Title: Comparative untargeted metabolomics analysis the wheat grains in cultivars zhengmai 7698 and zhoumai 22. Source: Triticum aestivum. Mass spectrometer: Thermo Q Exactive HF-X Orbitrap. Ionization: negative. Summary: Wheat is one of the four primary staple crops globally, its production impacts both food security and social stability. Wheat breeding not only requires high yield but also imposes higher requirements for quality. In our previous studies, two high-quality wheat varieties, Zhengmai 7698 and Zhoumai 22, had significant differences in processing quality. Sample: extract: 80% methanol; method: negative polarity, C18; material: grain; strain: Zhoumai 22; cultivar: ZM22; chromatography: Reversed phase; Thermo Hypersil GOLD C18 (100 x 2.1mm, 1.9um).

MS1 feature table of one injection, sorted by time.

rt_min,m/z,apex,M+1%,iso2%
0.51,213.0768,3.7e6,-,-
0.51,105.0183,3.7e6,-,-
0.51,113.0598,3.6e6,-,-
0.51,241.1083,3.5e6,-,-
0.51,213.1130,3.4e6,-,-
0.51,203.0559,3.4e6,-,-
0.51,211.0974,3.3e6,-,-
0.51,127.0755,3.3e6,-,-
0.51,173.1178,3.1e6,-,-
0.51,169.0500,3.1e6,-,-
0.51,174.9331,3.1e6,-,-
0.51,181.0865,3.1e6,-,-
0.51,171.1021,3.0e6,-,-
0.51,165.0551,3.0e6,-,-
0.51,255.1241,2.9e6,-,-
0.51,179.0708,2.9e6,-,-
0.51,123.0805,2.8e6,-,-
0.51,109.0284,2.7e6,-,-
0.51,165.0914,2.5e6,-,-
0.51,251.0776,2.4e6,-,-
0.51,215.1288,2.4e6,-,-
0.51,223.0976,2.4e6,-,-
0.51,193.0867,2.4e6,-,-
0.51,109.0648,2.4e6,-,-
0.51,199.0610,2.3e6,-,-
0.51,183.1022,2.2e6,-,-
0.51,126.9041,2.2e6,-,-
0.51,195.0508,2.2e6,-,-
0.51,227.1288,2.2e6,-,-
0.51,195.0660,2.1e6,-,-
0.51,225.1130,2.1e6,-,-
0.51,253.1087,2.1e6,-,-
0.51,239.0775,2.1e6,-,-
0.51,239.0926,2.0e6,-,-
0.51,157.0107,1.9e6,-,-
0.51,215.0562,1.8e6,-,-
0.51,193.0502,1.8e6,-,-
0.51,189.0401,1.8e6,-,-
0.51,185.0456,1.8e6,-,-
0.51,177.0551,1.7e6,-,-
